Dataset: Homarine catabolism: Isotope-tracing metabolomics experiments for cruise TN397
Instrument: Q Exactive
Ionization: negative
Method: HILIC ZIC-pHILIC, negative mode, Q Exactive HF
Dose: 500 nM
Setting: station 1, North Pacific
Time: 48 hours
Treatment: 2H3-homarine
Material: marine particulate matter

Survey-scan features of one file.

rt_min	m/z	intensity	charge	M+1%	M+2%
11.85	83.024	1.4e6	-	-	-
11.85	107.035	1.4e6	-	-	-
11.85	109.040	1.4e6	1	6	-
11.85	91.029	1.0e6	-	-	-
11.85	92.024	6.2e5	-	-	-
11.85	82.040	5.1e5	-	-	-
12.05	146.045	7.4e6	1	5	-
12.07	61.987	2.7e6	-	-	-
12.07	102.055	9.7e5	1	5	-
12.07	128.034	7.6e5	1	7	-
12.13	341.109	6.9e5	-	-	-
12.15	61.017	9.8e5	-	-	-
12.19	317.055	7.4e5	1	11	-
12.29	109.040	1.0e6	-	-	-
12.33	91.029	7.7e5	1	6	-
12.33	80.964	7.3e5	-	-	-
12.43	132.029	1.1e6	1	5	-
12.60	91.029	6.5e5	1	6	-
12.65	83.024	1.1e6	1	3	-
12.65	74.993	6.7e5	-	-	-
12.68	61.017	1.0e6	-	-	-
12.72	61.987	2.1e6	-	-	-
12.72	80.964	6.4e5	-	-	-
12.82	74.993	6.8e5	-	-	-
12.86	117.018	9.0e5	1	5	-
12.91	80.964	6.6e5	-	-	-
12.91	91.029	6.2e5	-	-	-
13.02	91.029	5.8e5	-	-	-
13.10	90.970	8.4e5	-	-	-
13.16	61.017	5.7e5	-	-	-
13.18	80.964	6.4e5	-	-	-
13.21	61.987	2.0e6	-	-	-
13.27	80.964	6.5e5	-	-	-
13.29	61.017	5.8e5	-	-	-
13.37	61.987	2.0e6	-	-	-
13.37	175.024	1.9e6	1	8	-
13.43	165.019	8.1e5	1	9	-
13.46	83.024	1.2e6	-	-	-
13.46	91.029	6.5e5	-	-	-
13.52	61.987	1.7e6	-	-	-
13.52	61.017	9.3e5	-	-	-
13.59	133.013	1.2e6	-	-	-
13.66	80.964	6.5e5	-	-	-
13.71	61.987	1.8e6	-	-	-
13.73	61.017	5.0e5	-	-	-
13.79	61.987	1.9e6	-	-	-
13.79	90.970	9.7e5	-	-	-
13.80	91.029	6.3e5	-	-	-
13.94	91.029	6.4e5	-	-	-
14.04	61.987	1.9e6	-	-	-
14.04	91.029	7.9e5	-	-	-
14.07	80.964	6.4e5	-	-	-
14.10	91.029	7.2e5	-	-	-
14.15	80.964	6.6e5	-	-	-
14.18	61.017	5.4e5	-	-	-
14.19	90.970	1.1e6	-	-	-
14.19	80.964	6.3e5	-	-	-
14.21	61.987	1.8e6	-	-	-
14.29	74.993	8.9e5	-	-	-
14.36	61.017	8.7e5	-	-	-
14.38	80.964	6.1e5	-	-	-
14.47	90.970	1.0e6	-	-	-
14.53	105.045	5.5e5	-	-	-
14.58	62.996	6.5e6	-	-	-
14.59	61.995	9.7e6	-	-	-
14.61	97.958	8.3e6	-	-	-
14.61	92.024	1.3e6	-	-	-
14.61	82.040	1.0e6	-	-	-
14.61	120.056	7.8e5	-	-	-
14.61	107.043	6.3e5	-	-	-
14.61	95.024	5.3e5	-	-	-
14.64	79.956	3.7e6	-	-	-
14.64	61.017	7.9e5	-	-	-
14.65	96.959	1.1e9	1	0	4
14.65	194.927	1.4e8	1	0	9
14.65	292.895	2.5e6	-	-	-
14.65	195.926	2.2e6	-	-	-
14.65	505.857	8.2e5	-	-	-
14.65	390.863	5.4e5	-	-	-
14.67	93.033	6.5e5	-	-	-
14.69	174.937	7.0e5	-	-	-
14.70	314.865	2.2e6	-	-	-
14.70	176.997	1.6e6	-	-	-
14.70	216.909	1.2e6	-	-	-
14.70	80.964	1.0e6	-	-	-
14.70	330.842	9.2e5	-	-	-
14.70	95.951	8.1e5	-	-	-
14.70	96.712	7.0e5	-	-	-
14.70	316.861	6.0e5	-	-	-
14.72	96.908	3.5e6	-	-	-
14.73	97.009	2.5e6	-	-	-
14.73	61.017	1.1e6	-	-	-
14.73	61.001	1.0e6	-	-	-
14.73	97.206	9.3e5	-	-	-
14.75	176.916	1.8e6	-	-	-
14.75	96.870	5.8e5	-	-	-
14.76	91.029	2.1e6	-	-	-
14.76	61.996	1.1e6	-	-	-
14.76	122.035	6.2e5	-	-	-
14.79	97.963	1.3e6	-	-	-
